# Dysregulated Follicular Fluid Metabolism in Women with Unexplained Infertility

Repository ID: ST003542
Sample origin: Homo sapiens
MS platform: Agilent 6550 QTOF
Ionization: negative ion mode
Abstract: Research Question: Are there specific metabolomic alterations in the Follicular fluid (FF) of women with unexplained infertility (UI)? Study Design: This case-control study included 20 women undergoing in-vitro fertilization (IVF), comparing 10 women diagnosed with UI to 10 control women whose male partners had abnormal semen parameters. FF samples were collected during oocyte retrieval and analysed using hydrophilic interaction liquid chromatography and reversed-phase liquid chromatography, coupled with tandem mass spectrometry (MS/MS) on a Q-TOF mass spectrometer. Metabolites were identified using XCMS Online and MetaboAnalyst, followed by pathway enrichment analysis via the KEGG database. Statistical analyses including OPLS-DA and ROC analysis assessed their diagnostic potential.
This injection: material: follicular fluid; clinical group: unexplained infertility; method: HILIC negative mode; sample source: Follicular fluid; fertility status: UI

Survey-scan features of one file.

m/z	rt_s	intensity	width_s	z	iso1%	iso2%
289.0660	387	5.6e3	15	-	-	-
291.0623	387	2.1e3	12	-	-	-
169.0115	388	3.1e4	154	1	8	4
441.1925	390	1.1e4	273	1	22	7
326.0259	390	4.3e3	134	-	-	-
133.0116	390	3.9e3	101	-	-	-
282.0368	390	3.1e3	145	-	-	-
115.9182	390	2.0e3	59	-	-	-
153.0167	394	4.1e3	125	-	-	-
599.5224	394	3.2e3	152	1	46	47
141.0641	394	2.2e3	19	-	-	-
359.0635	394	1.8e3	79	-	-	-
134.8918	397	9.6e3	275	-	-	-
571.4912	397	3.6e3	159	1	40	39
190.0120	397	3.0e3	69	-	-	-
146.0224	397	2.2e3	78	-	-	-
499.2374	397	1.9e3	163	1	46	-
152.0327	400	2.0e3	121	-	-	-
497.2462	400	1.9e3	150	-	-	-
162.0169	401	3.4e3	143	-	-	-
254.0419	401	3.1e3	130	-	-	-
109.0271	401	2.3e3	142	-	-	-
549.3212	403	1.9e3	158	-	-	-
353.1402	407	6.9e3	276	-	-	-
319.0796	407	2.6e3	9	-	-	-
292.1361	407	2.0e3	15	-	-	-
577.3515	407	1.8e3	168	1	45	-
130.0848	410	4.2e3	17	-	-	-
296.0744	410	2.0e3	33	-	-	-
469.2149	410	1.9e3	150	1	39	-
169.8310	411	2.3e3	159	-	-	-
136.8890	418	3.5e3	254	-	-	-
377.0814	420	4.9e4	14	1	12	31
341.1047	420	3.9e3	14	-	-	-
173.0905	423	2.7e3	10	-	-	-
116.0692	427	3.4e3	15	-	-	-
619.2824	430	4.2e3	14	1	36	-
278.1207	430	2.1e3	15	-	-	-
349.0849	430	1.8e3	12	-	-	-
145.0591	435	6.5e3	12	-	-	-
